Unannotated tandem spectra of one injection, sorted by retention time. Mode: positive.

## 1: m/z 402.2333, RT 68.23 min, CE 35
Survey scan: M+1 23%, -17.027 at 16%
Dominant, >40% | 384.1427 385.0056
Intermediate, 10-40% | 193.8079 223.0548 247.2118 276.8908 294.2733 304.1486 310.8522 318.1533 322.8189 339.4099 349.0829 356.4133 357.2581 366.1956 366.8467 370.9544 386.0672
Minor, <10% | 147.0960 191.0486 198.8715 200.2154 255.3016 271.0810 272.2472 324.3590 327.0409 327.7701 328.3765 342.9974 353.3427 373.4314 379.1093 387.0976 393.2863

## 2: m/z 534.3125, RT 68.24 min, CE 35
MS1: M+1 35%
Dominant, >40% | 409.0276
Minor, <10% | 190.9861 235.0934 278.9065 367.0520 498.4941

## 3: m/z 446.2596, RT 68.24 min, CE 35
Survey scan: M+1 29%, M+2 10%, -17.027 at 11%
Dominant, >40% | 321.1549 322.1148 429.3811
Intermediate, 10-40% | 411.3724 430.7337
Minor, <10% | 165.0972 234.1176 255.1955 278.0850 291.2469 313.1989 327.2085 339.3264 340.2290 366.8429 383.1882 389.2513 398.2817 399.1492 401.2910 407.2716 410.3772 412.0613 417.3129 419.6924 428.2025 432.3333

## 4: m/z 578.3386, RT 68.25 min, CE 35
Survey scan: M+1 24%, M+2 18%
Dominant, >40% | 453.1730
Intermediate, 10-40% | 190.9131 234.9182 410.9935
Minor, <10% | 279.0027 452.4047 560.3544

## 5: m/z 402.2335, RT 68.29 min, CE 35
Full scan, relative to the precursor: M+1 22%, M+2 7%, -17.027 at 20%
Dominant, >40% | 340.3763
Intermediate, 10-40% | 384.2571 385.1909
Minor, <10% | 151.0475 159.0195 182.9216 204.9594 216.9756 277.0820 296.8080 312.9036 315.8376 317.3207 331.1049 335.1456 336.8777 338.2942 344.4017 345.4134 348.9002 355.9825 357.3185 371.1325 377.6505 382.3828 386.3286

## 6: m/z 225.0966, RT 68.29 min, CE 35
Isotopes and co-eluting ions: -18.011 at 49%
Dominant, >40% | 207.0209
Intermediate, 10-40% | 146.9246 165.0053 179.1155 183.1140 183.9901 189.0932 197.0140 208.9086
Minor, <10% | 105.0389 109.0320 111.0567 115.0459 120.9140 123.1284 126.9533 137.0736 140.9303 151.0957 160.9521 163.0767 167.1405 177.1736 181.0277 194.9207 208.0394

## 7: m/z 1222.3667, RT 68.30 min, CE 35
Dominant, >40% | 877.9008 1090.0466
Intermediate, 10-40% | 611.8522 616.1588 766.1929 890.0292 977.9015 983.4362 989.8442 990.8979 1007.7400 1063.1770 1114.1775
Minor, <10% | 561.6482 634.0149 663.3962 778.3506 883.9100 912.8463 958.1594 1045.6495 1088.1431 1090.9341 1132.4951 1137.3682 1177.5542

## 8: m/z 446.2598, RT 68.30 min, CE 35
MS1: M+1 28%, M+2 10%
Dominant, >40% | 321.1020 322.1433 429.2334 429.8441
Intermediate, 10-40% | 187.0889 254.8994 287.1899 313.1310 335.3116 386.0452 387.1882 388.9090 401.1081 411.7766 428.1696
Minor, <10% | 195.1852 197.0217 213.1421 233.2744 252.9674 267.2012 273.2211 283.2736 303.1729 317.0858 323.3577 342.3798 358.7943 369.2753 383.1422 393.2332 394.1719 405.0811 426.2628 431.7510 438.1694

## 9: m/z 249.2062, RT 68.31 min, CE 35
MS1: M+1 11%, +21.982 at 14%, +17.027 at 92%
Dominant, >40% | 172.9042
Intermediate, 10-40% | 114.8497 231.0782
Minor, <10% | 100.9710 116.8901 174.8874 189.0920 191.0996 203.0204 205.0889 207.0437 221.2063

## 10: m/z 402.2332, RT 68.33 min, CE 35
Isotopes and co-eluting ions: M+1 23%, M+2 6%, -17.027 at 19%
Dominant, >40% | 385.1624
Intermediate, 10-40% | 207.1395 323.3824 341.3963 343.2349 357.0769 366.4351 367.0831 383.8822
Minor, <10% | 132.9255 155.0570 189.0221 205.0421 230.2731 255.0353 259.9568 269.2437 272.9364 277.0775 284.1181 288.1450 293.8221 299.3630 302.2020 308.8895 312.2056 332.3352 342.2775 353.2332 356.2136 358.1396 359.2426 371.1699 379.4240 385.9848 386.7761

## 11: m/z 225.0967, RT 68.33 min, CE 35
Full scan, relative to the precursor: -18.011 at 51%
Dominant, >40% | 207.0760
Intermediate, 10-40% | 147.0382 165.0549 179.1181 182.9398 183.9645 189.0816 197.1187 209.1051
Minor, <10% | 100.0659 104.8844 123.0319 127.0690 151.1942 161.0153 163.0740 167.0981 168.9869 180.9658 193.0016 208.0329 210.8218

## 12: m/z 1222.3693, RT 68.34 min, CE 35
Dominant, >40% | 877.8304 989.9335 1090.0764 1091.1140
Intermediate, 10-40% | 519.1096 553.9766 560.9559 580.4801 663.4792 765.9443 778.0887 779.2572 817.4884 818.7274 879.0586 978.0093 991.1649 1062.5082 1114.3110 1180.1558
Minor, <10% | 413.7224 559.9971 564.4712 781.1484 816.1462 830.5916 895.7642 920.9266 1044.6216 1059.8625 1069.8125 1070.6982 1175.5547 1178.8789 1203.7693 1204.5907

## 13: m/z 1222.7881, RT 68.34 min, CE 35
Dominant, >40% | 977.9620 990.0398 990.7880 1090.0242 1091.0999 1180.5483
Intermediate, 10-40% | 562.4525 586.6069 643.3433 766.0841 777.3002 802.0988 876.1924 878.9639 889.9071 979.1921 1017.5403 1063.4160 1064.4620 1071.4617 1077.8828 1114.8223 1161.0227 1201.0044 1204.4580
Minor, <10% | 381.2311 413.2576 664.4485 709.2037 714.3027 848.9675 857.8063 890.5183 939.1770 966.2762 1193.6521

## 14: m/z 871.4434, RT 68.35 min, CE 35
Dominant, >40% | 709.3182
Intermediate, 10-40% | 619.3458 691.3484
Minor, <10% | 587.4108 733.2953 817.3435 835.4661 853.3429

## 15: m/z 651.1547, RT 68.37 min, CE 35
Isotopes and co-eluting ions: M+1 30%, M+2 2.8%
Dominant, >40% | 271.0180 519.0964
Minor, <10% | 403.1623 433.0918 475.1657 565.0468

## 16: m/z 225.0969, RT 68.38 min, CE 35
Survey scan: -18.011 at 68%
Dominant, >40% | 206.9570
Intermediate, 10-40% | 165.1275 179.0006 182.9802 183.9750 189.0878 197.0194 209.0758
Minor, <10% | 99.9976 109.0573 123.0686 136.9175 147.0721 151.1767 153.0434 155.0920 162.9029 167.1011 168.9684 193.1188 195.0576 205.1496 207.9710 210.9437

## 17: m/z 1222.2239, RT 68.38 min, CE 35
Dominant, >40% | 977.9269 1090.0269
Intermediate, 10-40% | 594.9864 777.3674 865.8945 878.1156 890.1730 978.8939 990.0190 990.9229 1090.8406
Minor, <10% | 414.1996 442.7213 631.4340 755.0855 759.0604 766.2470 767.1521 778.3463 808.3879 829.2212 892.0249 897.4131 922.0304 931.1713 958.5956 1043.6190 1060.9884 1063.7148 1161.1743 1175.7513 1177.7653 1187.4709

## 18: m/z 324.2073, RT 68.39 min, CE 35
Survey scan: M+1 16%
Dominant, >40% | 268.1730
Minor, <10% | 212.0750

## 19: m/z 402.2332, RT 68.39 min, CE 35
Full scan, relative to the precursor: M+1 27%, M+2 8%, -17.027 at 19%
Dominant, >40% | 315.1888 329.2664 341.4073 384.3427 385.3599
Intermediate, 10-40% | 123.0181 160.9816 181.1842 197.0599 206.9179 217.1143 221.1893 254.8733 271.0258 277.3012 312.2239 327.1056 346.3206 347.1595 357.2368 370.9755 386.1200 387.1194
Minor, <10% | 152.8982 193.0435 245.0969 249.1820 273.0051 276.1831 297.3376 309.1051 313.3302 343.2364 345.1481 355.0382 388.3341

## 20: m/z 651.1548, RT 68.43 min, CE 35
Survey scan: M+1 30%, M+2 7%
Dominant, >40% | 271.0893 519.1722
Minor, <10% | 433.1433 475.2004 565.0381

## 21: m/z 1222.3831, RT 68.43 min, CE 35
Dominant, >40% | 1090.1246
Intermediate, 10-40% | 719.2432 777.9357 878.1182 890.0306 891.0603 990.2629 1003.9547 1063.5450 1091.0820 1114.1951 1175.4900 1181.4624
Minor, <10% | 566.7161 662.1891 746.1382 766.1934 779.0262 801.3338 811.6901 878.7823 977.9192 991.2322 997.5966 1073.9531 1080.5928 1178.7842 1179.8792 1186.8433

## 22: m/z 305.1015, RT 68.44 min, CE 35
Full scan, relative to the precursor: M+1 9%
Dominant, >40% | 203.0421
Minor, <10% | 287.1653

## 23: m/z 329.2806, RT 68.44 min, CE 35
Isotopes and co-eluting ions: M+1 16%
Dominant, >40% | 311.1422
Intermediate, 10-40% | 253.0175
Minor, <10% | 175.0888 251.0049 267.1423 269.0946 270.1529 271.2007 283.1098 285.1349 288.0873 293.2260 297.3573 300.8274 312.0934

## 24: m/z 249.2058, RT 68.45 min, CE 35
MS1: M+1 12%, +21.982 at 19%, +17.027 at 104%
Dominant, >40% | 172.9418
Intermediate, 10-40% | 115.0119 116.9569 231.0527
Minor, <10% | 100.9454 132.9085 174.8503 188.9817 191.0405 193.1858 203.1142 207.1623

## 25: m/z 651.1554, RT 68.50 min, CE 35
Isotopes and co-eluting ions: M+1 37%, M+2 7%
Dominant, >40% | 271.0690 519.0821
Minor, <10% | 403.1449 433.1062 475.0640 565.0938 633.1553

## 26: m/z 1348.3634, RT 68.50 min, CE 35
Dominant, >40% | 628.4517 1044.1497 1045.0189 1046.0996 1089.0381 1089.6622 1177.6924 1226.3669 1277.1981
Intermediate, 10-40% | 512.9453 747.8135 759.0724 765.4796 775.5515 776.4669 777.2180 803.2552 805.3773 821.2267 875.8145 965.5901 1090.8669 1116.9691 1175.5637 1258.9944 1275.8167 1277.8767
Minor, <10% | 1042.3499 1176.9895 1183.6306 1329.1997

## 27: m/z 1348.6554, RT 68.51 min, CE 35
Dominant, >40% | 777.1211 778.1711 1044.1709 1045.0477 1138.6927 1141.2523 1176.2375 1177.0746 1178.0845
Intermediate, 10-40% | 494.9019 496.2440 513.2110 609.8402 629.0571 717.5287 775.2925 778.8026 805.1385 856.3013 875.6439 1027.2611 1062.2076 1062.8799 1089.0580 1149.7931 1198.0154 1227.1058 1259.3547 1263.3354 1268.8740 1276.9340 1277.5562 1278.1786
Minor, <10% | 765.6660 776.1670 1025.6575

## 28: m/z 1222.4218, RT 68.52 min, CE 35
Dominant, >40% | 989.9276 1090.0518
Intermediate, 10-40% | 765.9474 877.6490 878.2698 890.2256 919.7937 950.2334 960.2870 977.8640 991.0771 1028.6619 1046.0981 1055.0793 1114.2803 1203.6851
Minor, <10% | 413.0597 471.0863 553.6826 561.1071 654.2427 667.0701 771.2512 780.0723 859.2498 978.9857 1059.3489 1090.6851 1157.5640 1190.4473

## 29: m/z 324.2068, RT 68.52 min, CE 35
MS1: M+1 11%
Dominant, >40% | 268.1865
Minor, <10% | 212.0003

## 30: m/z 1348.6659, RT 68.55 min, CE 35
Dominant, >40% | 777.0778 1044.2179 1045.2510 1046.1481 1138.6534 1176.2338 1277.1726
Intermediate, 10-40% | 495.0352 513.0343 593.4238 616.8920 627.3782 629.1891 749.2157 967.3715 1017.6389 1061.8544 1091.0527 1158.4026 1175.4995 1177.0566 1178.3473 1185.3413 1215.3408 1225.9315 1227.1621 1227.8846 1275.3955 1276.1772 1277.8950 1318.9661 1330.4878
Minor, <10% | 610.1998 742.1523 1026.3447 1259.9058

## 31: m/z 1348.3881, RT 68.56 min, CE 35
Dominant, >40% | 776.9336 1045.1533 1263.1527
Intermediate, 10-40% | 495.2247 592.1884 629.5057 775.5646 781.8034 1017.2107 1042.7803 1044.2753 1062.1779 1063.1586 1090.8042 1138.7474 1175.0502 1176.1891 1176.8695 1178.5189 1215.1901 1225.9902 1227.7156 1258.3209 1275.1991 1276.1096 1277.5764
Minor, <10% | 513.0586 628.8601 778.6566 944.1499 1016.5118 1027.1067 1073.5547 1177.4973 1217.8212 1294.7200

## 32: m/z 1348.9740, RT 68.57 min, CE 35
Dominant, >40% | 776.8479 1044.2725 1045.3391 1177.3107 1277.1615
Intermediate, 10-40% | 592.5853 611.1600 629.1635 776.2070 778.5765 1046.0166 1062.3838 1063.9865 1091.5350 1092.9829 1138.8418 1159.5156 1175.7585 1176.4995 1177.9823 1227.3461 1228.0378 1275.9221 1278.0171 1308.7198
Minor, <10% | 495.1988 612.1904 618.0217 628.4373 946.0985 966.7549 1063.3838 1083.7192 1103.8169 1258.2070 1259.6921

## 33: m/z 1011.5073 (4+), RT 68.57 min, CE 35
Dominant, >40% | 622.0590 630.2238 955.3782 1090.8994 1197.4163 1208.2114 1226.8264 1383.1425
Intermediate, 10-40% | 328.6711 815.2744 849.1781 849.7954 877.4084 897.6932 920.9011 922.4250 983.1675 1026.9966 1078.3911 1084.4524 1088.8121 1089.5691 1091.9475 1176.5989 1177.6401 1336.2559
Minor, <10% | 501.2782 719.5754 847.5260 881.3823 887.2004 1011.5164 1382.3739

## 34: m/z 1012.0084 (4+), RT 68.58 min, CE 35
Dominant, >40% | 849.4926 922.4413 1091.3647 1092.0393 1138.9927 1177.7526 1227.6344
Intermediate, 10-40% | 348.9427 365.2201 620.0668 628.2494 629.0331 685.3837 743.0604 776.0000 799.4045 811.5103 850.3566 881.9058 923.1964 929.9502 995.4344 1085.6194 1088.6497 1089.6184 1140.5417 1141.7906 1264.2177 1274.8191 1276.5731 1278.0676 1383.4543 1397.9840
Minor, <10% | 638.9651 665.3176 994.4744

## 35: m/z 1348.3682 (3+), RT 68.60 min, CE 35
Dominant, >40% | 1433.5699 1489.9510 1490.6630 1633.2587
Intermediate, 10-40% | 776.9011 1044.0878 1045.1167 1138.6158 1177.2513 1226.7726 1277.2014 1382.6746 1383.3849 1432.6786 1632.6520 1634.1788
Minor, <10% | 596.5519 609.9456 611.3457 629.2379 777.9611 1041.2555 1063.1445 1091.1946 1141.9388 1176.1501 1197.7032 1199.2358 1227.5338 1276.1135 1278.4355 1384.2607 1447.8915 1589.1727 1764.9969 1859.8362

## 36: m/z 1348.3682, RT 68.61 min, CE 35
Dominant, >40% | 776.9963 1044.1396 1141.3367 1177.1040 1275.9946
Intermediate, 10-40% | 384.9513 629.0236 775.4308 804.9133 949.5416 966.7396 967.4174 1026.4628 1045.1284 1046.4150 1064.3987 1067.9307 1090.9387 1091.5565 1133.2322 1138.4417 1178.0505 1217.3032 1226.3372 1259.3146 1276.7397 1277.5996 1278.6501 1303.5405 1309.2812
Minor, <10% | 759.1385 895.7847 1056.5621 1157.1230 1213.8345 1233.6228

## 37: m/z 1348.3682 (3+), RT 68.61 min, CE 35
Dominant, >40% | 1383.8235 1433.7174 1490.0353 1490.7008 1633.6193
Intermediate, 10-40% | 776.9706 1044.3242 1045.2410 1176.6392 1277.3121 1383.0349 1432.8109 1634.3973
Minor, <10% | 515.1821 610.8969 630.0643 775.8728 1063.2450 1083.2809 1089.6389 1091.9445 1139.1545 1175.6532 1177.4351 1178.2592 1227.4036 1276.2657 1278.3066 1384.6512 1434.4636 1493.3573 1540.7518 1585.2797 1632.4501 1707.5719 1765.7203

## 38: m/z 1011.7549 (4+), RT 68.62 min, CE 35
Dominant, >40% | 1091.2756 1177.2014 1226.3749
Intermediate, 10-40% | 495.1085 630.8408 849.4585 877.5463 923.1962 931.1091 942.5239 987.2300 1017.5027 1075.3074 1088.7249 1089.5376 1138.7800 1140.0994 1141.2080 1182.9463 1197.9045 1227.2927 1249.8999 1383.4076 1384.1605
Minor, <10% | 329.3096 476.9044 765.3805 767.5862 824.0121 922.5819 932.4445 946.7852 971.0194 1266.2454 1568.6703 1591.8309

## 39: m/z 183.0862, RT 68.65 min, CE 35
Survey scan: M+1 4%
Dominant, >40% | 147.0078 164.9534
Intermediate, 10-40% | 129.0163
Minor, <10% | 68.8961 99.0080 110.8964 141.9081

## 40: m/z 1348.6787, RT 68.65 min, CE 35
Dominant, >40% | 777.0133 1045.0718 1090.9999 1176.1125 1177.1661 1277.3662
Intermediate, 10-40% | 495.2777 627.7314 629.2362 759.4166 775.6418 778.2576 857.4241 1007.5002 1017.5276 1044.0502 1045.9661 1063.1277 1091.6292 1122.0771 1138.7762 1141.3264 1178.2446 1200.3484 1227.2002 1258.6221 1260.5662 1276.2922 1279.2607
Minor, <10% | 494.4700 682.5302 966.9701 1241.1592 1261.5533 1271.5933 1329.9545

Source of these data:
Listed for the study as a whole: Petroselinum crispum, blank sample
MS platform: LTQ-FT (Thermo Fisher Scientific)
Sample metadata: cultivar: Paramount; treatment: greenhouse grown, 15N labeled; tissue: shoot; organism: Petroselinum crispum
Dataset: LC-MS analysis of parsley
Repository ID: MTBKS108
